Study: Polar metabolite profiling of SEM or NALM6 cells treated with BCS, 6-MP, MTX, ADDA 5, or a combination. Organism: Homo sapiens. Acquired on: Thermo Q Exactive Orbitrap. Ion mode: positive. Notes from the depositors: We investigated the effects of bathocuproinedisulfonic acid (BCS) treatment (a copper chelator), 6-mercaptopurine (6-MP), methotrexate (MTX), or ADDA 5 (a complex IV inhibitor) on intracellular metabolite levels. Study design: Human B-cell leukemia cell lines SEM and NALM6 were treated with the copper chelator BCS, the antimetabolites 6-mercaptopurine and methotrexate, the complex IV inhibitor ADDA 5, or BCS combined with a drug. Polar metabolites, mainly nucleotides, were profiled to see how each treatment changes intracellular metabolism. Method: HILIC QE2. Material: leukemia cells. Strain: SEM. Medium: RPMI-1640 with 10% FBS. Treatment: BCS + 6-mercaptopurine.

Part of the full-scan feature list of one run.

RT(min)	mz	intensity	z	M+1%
5.01	108.068	1.5e5	-	-
5.01	86.073	1.4e5	-	-
5.03	124.051	5.9e5	-	-
5.03	216.087	2.4e5	-	-
5.03	380.984	2.1e5	-	-
5.03	98.068	1.6e5	-	-
5.03	140.017	1.5e5	-	-
5.03	80.049	1.4e5	-	-
5.06	124.083	1.0e6	-	-
5.06	518.044	8.5e5	-	-
5.06	455.032	4.9e5	-	-
5.06	98.074	2.2e5	-	-
5.06	422.011	2.1e5	-	-
5.06	480.035	2.1e5	-	-
5.08	273.119	1.3e5	-	-
5.11	157.061	9.6e5	-	-
5.11	138.055	7.8e5	-	-
5.11	183.077	5.0e5	-	-
5.11	150.055	3.3e5	-	-
5.11	185.056	1.7e5	-	-
5.11	789.618	1.7e5	-	-
5.11	122.060	1.6e5	-	-
5.11	173.038	1.6e5	-	-
5.11	182.045	1.4e5	-	-
5.16	186.095	1.4e5	-	-
5.18	282.054	4.1e5	-	-
5.18	226.017	3.3e5	-	-
5.18	438.060	2.7e5	-	-
5.18	135.080	1.9e5	-	-
5.20	202.071	1.1e6	1	14
5.20	414.034	5.8e5	-	-
5.20	816.930	3.0e5	-	-
5.20	90.108	1.4e5	-	-
5.23	378.075	1.5e5	-	-
5.25	152.017	3.5e5	-	-
5.28	124.082	1.5e6	-	-
5.28	99.079	1.4e6	-	-
5.28	124.083	1.4e6	-	-
5.28	79.021	1.3e6	-	-
5.28	111.067	1.2e6	-	-
5.28	76.039	9.1e5	-	-
5.28	107.060	6.7e5	-	-
5.28	99.068	4.6e5	-	-
5.28	266.023	2.6e5	-	-
5.28	124.124	2.3e5	-	-
5.28	494.044	2.2e5	-	-
5.28	300.064	2.0e5	-	-
5.28	187.098	1.8e5	-	-
5.28	179.027	1.7e5	-	-
5.28	169.061	1.7e5	-	-
5.28	280.038	1.7e5	-	-
5.28	82.048	1.7e5	-	-
5.28	108.068	1.6e5	-	-
5.28	139.123	1.6e5	-	-
5.28	167.154	1.5e5	-	-
5.28	174.090	1.5e5	-	-
5.28	182.104	1.5e5	-	-
5.28	209.092	1.4e5	-	-
5.28	193.043	1.4e5	-	-
5.28	129.121	1.3e5	-	-
5.28	200.093	1.3e5	-	-
5.30	155.082	1.1e6	-	-
5.30	413.977	6.3e5	-	-
5.30	295.049	2.4e5	-	-
5.30	124.040	2.3e5	-	-
5.30	544.033	2.2e5	-	-
5.30	124.096	2.0e5	-	-
5.30	168.096	1.8e5	-	-
5.30	89.060	1.6e5	-	-
5.30	90.055	1.6e5	-	-
5.32	88.076	1.2e6	-	-
5.32	812.977	6.9e5	-	-
5.32	243.061	3.5e5	-	-
5.32	417.997	1.4e5	-	-
5.35	242.031	8.3e5	-	-
5.35	287.015	6.8e5	-	-
5.35	453.025	2.9e5	-	-
5.35	493.048	2.7e5	-	-
5.35	495.027	1.9e5	-	-
5.35	519.046	1.9e5	-	-
5.37	129.066	1.5e6	-	-
5.37	792.970	3.7e5	-	-
5.37	298.049	2.9e5	-	-
5.37	377.984	2.2e5	-	-
5.37	477.017	2.0e5	-	-
5.40	73.076	1.7e6	-	-
5.40	102.066	6.8e5	-	-
5.40	170.092	6.5e5	-	-
5.40	127.087	6.1e5	-	-
5.40	104.071	4.3e5	-	-
5.40	178.098	2.8e5	-	-
5.40	102.128	2.3e5	-	-
5.40	223.119	2.3e5	-	-
5.40	200.103	2.2e5	-	-
5.40	101.107	2.0e5	-	-
5.40	100.076	1.9e5	-	-
5.40	236.114	1.9e5	-	-
5.40	194.093	1.8e5	-	-
5.40	216.124	1.8e5	-	-
5.40	270.054	1.6e5	-	-
5.40	184.072	1.3e5	-	-
5.40	242.067	1.3e5	-	-
5.42	124.103	1.5e5	-	-
5.44	364.989	9.6e5	-	-
5.44	760.583	8.6e5	-	-
5.44	367.005	8.3e5	-	-
5.44	319.020	7.8e5	-	-
5.44	294.054	7.7e5	-	-
5.44	336.023	6.5e5	-	-
5.44	788.614	5.3e5	-	-
5.44	130.159	5.2e5	-	-
5.44	267.043	5.1e5	-	-
5.44	348.994	4.9e5	-	-
5.44	786.599	3.8e5	-	-
5.44	380.964	3.2e5	-	-
5.44	184.006	3.1e5	-	-
5.44	438.042	3.0e5	-	-
5.44	491.032	2.6e5	-	-
5.44	321.065	2.4e5	-	-
5.44	269.059	2.3e5	-	-
5.44	308.069	2.3e5	-	-
5.44	467.032	2.2e5	-	-
5.44	126.087	2.0e5	-	-
5.44	307.049	1.9e5	-	-
5.44	180.113	1.7e5	-	-
5.44	335.080	1.7e5	-	-
5.44	466.037	1.7e5	-	-
5.44	150.086	1.7e5	-	-
5.44	124.100	1.6e5	-	-
5.44	133.061	1.6e5	-	-
5.44	181.061	1.6e5	-	-
5.44	409.016	1.6e5	-	-
5.44	124.072	1.5e5	-	-
5.44	296.070	1.3e5	-	-
5.44	153.042	1.3e5	-	-
5.47	89.997	4.7e5	-	-
5.47	138.116	3.0e5	-	-
5.47	211.071	3.0e5	-	-
5.47	813.975	2.9e5	-	-
5.47	188.055	2.5e5	-	-
5.47	396.979	2.5e5	-	-
5.47	528.074	1.8e5	-	-
5.47	103.500	1.4e5	-	-
5.49	162.076	1.5e5	-	-
5.52	193.090	2.4e5	-	-
5.54	86.073	1.5e5	-	-
5.57	99.068	3.5e5	-	-
5.57	395.995	2.3e5	-	-
5.57	317.045	1.6e5	-	-
5.59	100.063	1.3e6	-	-
5.59	124.093	9.5e5	-	-
5.59	124.094	5.1e5	-	-
5.59	126.094	4.5e5	-	-
5.59	124.123	2.7e5	-	-
5.59	297.065	2.0e5	-	-
5.59	365.995	1.8e5	-	-
5.59	124.095	1.4e5	-	-
5.59	162.090	1.4e5	-	-
5.59	433.331	1.3e5	-	-
5.59	327.008	1.3e5	-	-
5.59	71.060	1.3e5	-	-
5.61	73.076	1.4e6	-	-
5.61	204.123	9.2e5	-	-
5.61	483.043	3.2e5	-	-
5.61	229.082	2.1e5	-	-
5.61	135.080	1.9e5	-	-
5.61	418.007	1.4e5	-	-
5.64	479.032	1.0e6	1	20
5.64	520.059	3.7e5	-	-
5.64	362.974	3.1e5	-	-
5.64	636.999	1.8e5	-	-
5.64	401.985	1.8e5	-	-
5.64	247.092	1.4e5	-	-
5.66	181.991	4.4e5	-	-
5.66	209.056	4.1e5	-	-
5.66	243.023	4.0e5	-	-
5.66	424.026	3.4e5	-	-
5.66	437.021	2.9e5	-	-
5.66	395.971	1.9e5	-	-
5.66	318.037	1.4e5	-	-
5.69	127.061	1.1e6	-	-
5.69	285.108	2.3e5	-	-
5.69	124.123	1.7e5	-	-
5.69	306.054	1.3e5	-	-
5.71	99.079	1.5e6	-	-
5.71	140.034	2.0e5	-	-
5.71	504.028	1.3e5	-	-
5.73	276.071	3.7e5	-	-
5.73	108.044	1.7e5	-	-
5.76	353.116	1.3e6	-	-
5.76	158.045	9.0e5	-	-
5.76	215.066	4.6e5	-	-
5.76	332.097	3.2e5	-	-
5.76	398.977	2.5e5	-	-
5.76	286.056	1.5e5	-	-
5.76	216.124	1.4e5	-	-
5.76	260.076	1.4e5	-	-
5.78	431.093	1.0e6	-	-
5.78	385.070	2.0e5	-	-
5.78	346.979	1.7e5	-	-
5.78	280.075	1.3e5	-	-
5.78	286.074	1.3e5	-	-
5.81	99.079	1.5e6	-	-
5.81	139.074	1.3e6	-	-
5.81	97.063	6.3e5	-	-
5.81	99.068	5.4e5	-	-
5.81	98.068	3.9e5	-	-
5.81	163.050	1.6e5	-	-
5.83	186.095	2.0e5	-	-
5.85	245.076	6.7e5	-	-
5.85	271.038	5.9e5	-	-
5.85	144.982	5.2e5	-	-
5.85	171.076	4.0e5	-	-
5.85	227.048	2.8e5	-	-
5.85	359.108	2.5e5	-	-
5.85	361.124	2.4e5	-	-
5.85	399.103	2.3e5	-	-
5.85	179.082	2.0e5	-	-
5.85	207.076	1.9e5	-	-
5.85	343.113	1.8e5	-	-
5.85	246.061	1.8e5	-	-
5.85	91.107	1.7e5	-	-
5.85	269.077	1.7e5	-	-
5.85	385.087	1.6e5	-	-
5.88	168.011	1.3e6	-	-
5.88	231.097	1.2e6	-	-
5.88	337.031	8.0e5	1	19
5.88	124.096	2.0e5	-	-
5.88	278.087	1.8e5	-	-
5.88	146.980	1.7e5	-	-
5.88	304.066	1.7e5	-	-
5.88	528.075	1.6e5	-	-
5.90	119.082	1.6e6	-	-
5.90	101.035	1.5e6	-	-
5.90	76.039	1.4e6	-	-
5.90	86.079	1.4e6	-	-
5.90	87.055	1.2e6	-	-
5.90	115.087	1.0e6	-	-
5.90	115.050	1.0e6	-	-
5.90	124.051	6.9e5	-	-
5.90	354.987	2.0e5	-	-
5.90	187.144	1.7e5	-	-
5.90	82.065	1.6e5	-	-
5.90	132.107	1.6e5	-	-
5.90	135.080	1.6e5	-	-
5.90	297.065	1.6e5	-	-
5.90	141.114	1.4e5	-	-
5.90	212.056	1.3e5	-	-
5.93	128.082	8.4e5	-	-
5.93	109.076	5.7e5	-	-
5.93	167.129	5.5e5	-	-
5.93	164.093	4.9e5	-	-
5.93	168.113	3.4e5	-	-
5.93	150.066	3.1e5	-	-
5.93	185.103	2.6e5	-	-
5.93	172.072	2.1e5	-	-
5.93	143.101	2.1e5	-	-
5.93	154.117	1.8e5	-	-
5.93	124.124	1.7e5	-	-
5.95	263.076	1.5e6	1	12
5.95	245.065	1.1e6	1	14
5.95	138.116	5.0e5	-	-
5.95	155.129	3.3e5	-	-
5.95	199.119	3.1e5	-	-
5.95	173.056	2.4e5	-	-
5.95	179.028	2.3e5	-	-
5.95	162.076	2.3e5	-	-
5.95	200.093	2.0e5	-	-
5.95	210.099	1.9e5	-	-
5.95	200.184	1.5e5	-	-
5.95	174.089	1.4e5	-	-
5.95	116.071	1.3e5	-	-
5.95	335.015	1.3e5	-	-
5.98	283.038	5.1e5	-	-
5.98	225.087	4.9e5	-	-
5.98	351.010	4.8e5	-	-
5.98	760.583	4.4e5	-	-
5.98	296.131	2.9e5	-	-
5.98	561.074	2.2e5	-	-
5.98	591.085	1.9e5	-	-
5.98	387.103	1.4e5	-	-
5.98	232.101	1.3e5	-	-
6.00	253.082	6.7e5	-	-
6.00	788.615	4.4e5	1	32
6.00	277.103	2.3e5	-	-
6.00	86.073	2.0e5	-	-
6.00	98.060	1.7e5	-	-
6.00	97.040	1.5e5	-	-
6.02	192.124	1.4e6	-	-
6.02	152.101	3.3e5	-	-
6.02	235.130	2.1e5	-	-
6.02	218.140	1.9e5	-	-
6.02	126.087	1.6e5	-	-
6.05	172.108	2.1e5	-	-
6.05	179.112	1.8e5	-	-
6.05	135.080	1.6e5	-	-
6.05	245.151	1.5e5	-	-
6.05	270.090	1.3e5	-	-
6.07	85.040	1.6e6	-	-
6.07	153.077	1.5e6	-	-
6.07	111.067	1.4e6	-	-
6.07	107.060	1.2e6	-	-
6.07	98.048	6.4e5	-	-
6.07	96.068	5.3e5	-	-
6.07	99.068	3.9e5	-	-
6.07	236.114	2.1e5	-	-
6.07	159.067	1.4e5	-	-
6.10	124.083	1.0e6	-	-
6.10	190.071	2.2e5	-	-
6.10	244.191	2.0e5	-	-
6.10	245.114	1.8e5	-	-
6.10	211.054	1.7e5	-	-
6.10	226.130	1.6e5	-	-
6.10	299.123	1.6e5	-	-
6.10	227.103	1.6e5	-	-
6.12	190.109	1.1e6	-	-
6.12	196.119	1.0e6	-	-
6.12	150.103	7.5e5	-	-
6.12	208.119	6.1e5	-	-
6.12	177.114	5.5e5	-	-
6.12	231.135	4.1e5	-	-
6.12	217.119	3.4e5	-	-
6.12	219.135	3.1e5	-	-
6.12	229.120	3.0e5	-	-
6.12	210.135	2.4e5	-	-
6.12	218.104	2.2e5	-	-
6.12	249.146	2.0e5	-	-
6.12	232.119	1.7e5	-	-
6.12	162.103	1.4e5	-	-
6.12	261.146	1.3e5	-	-
6.15	166.109	1.2e6	-	-
6.15	194.140	5.3e5	-	-
6.15	193.109	4.4e5	-	-
6.15	189.114	3.6e5	-	-
6.15	206.140	3.1e5	-	-
6.15	233.151	3.0e5	-	-
6.15	247.130	2.5e5	-	-
6.15	195.124	2.5e5	-	-
6.15	182.104	2.4e5	-	-
6.15	207.124	2.1e5	-	-
6.15	191.129	2.0e5	-	-
6.15	135.080	1.5e5	-	-
6.15	201.098	1.3e5	-	-
6.15	141.102	1.3e5	-	-
6.17	90.055	1.6e6	-	-
6.17	205.097	9.4e5	-	-
6.17	131.082	8.9e5	-	-
6.17	73.076	7.8e5	-	-
6.17	216.134	6.3e5	-	-
6.17	160.060	5.0e5	-	-
6.17	86.060	4.8e5	-	-
6.17	72.044	4.4e5	-	-
6.17	234.135	2.2e5	-	-
6.19	145.097	4.2e5	-	-
6.19	171.088	2.2e5	-	-
6.19	113.107	1.9e5	-	-
6.19	101.107	1.7e5	-	-
6.19	103.050	1.6e5	-	-
6.19	198.087	1.3e5	-	-
6.22	124.082	1.0e6	-	-
6.22	99.068	4.1e5	-	-
6.24	139.098	1.5e6	-	-
6.24	86.079	1.2e6	-	-
6.24	196.061	1.2e6	-	-
6.24	155.093	9.8e5	-	-
6.24	216.087	9.0e5	-	-
6.24	107.060	7.2e5	-	-
6.24	197.103	6.6e5	-	-
6.24	217.082	5.2e5	-	-
6.24	760.583	4.6e5	-	-
6.24	96.068	4.1e5	-	-
6.24	788.615	3.7e5	-	-
6.24	118.065	2.5e5	-	-
6.24	786.599	2.3e5	-	-
6.24	385.069	2.3e5	-	-
6.24	140.044	2.2e5	-	-
6.24	124.064	1.8e5	-	-
6.24	86.073	1.6e5	-	-
6.24	144.081	1.5e5	-	-
6.24	285.094	1.3e5	-	-
6.27	109.063	1.4e6	-	-
6.27	104.053	7.2e5	-	-
6.27	113.023	6.2e5	-	-
6.27	192.050	5.7e5	-	-
6.27	155.069	5.4e5	-	-
6.27	158.068	5.2e5	-	-
6.27	127.106	3.0e5	-	-
6.29	86.084	5.6e5	-	-
6.29	98.075	3.2e5	-	-
6.29	319.020	2.7e5	-	-
6.29	516.038	2.4e5	-	-
6.29	146.060	2.1e5	-	-
6.29	82.048	1.4e5	-	-
6.32	101.035	1.6e6	-	-
6.32	418.961	1.4e6	-	-
6.32	115.050	1.2e6	-	-
6.32	814.933	1.0e6	1	38
6.32	319.066	7.2e5	-	-
6.32	75.055	5.6e5	-	-
6.32	116.082	4.0e5	-	-
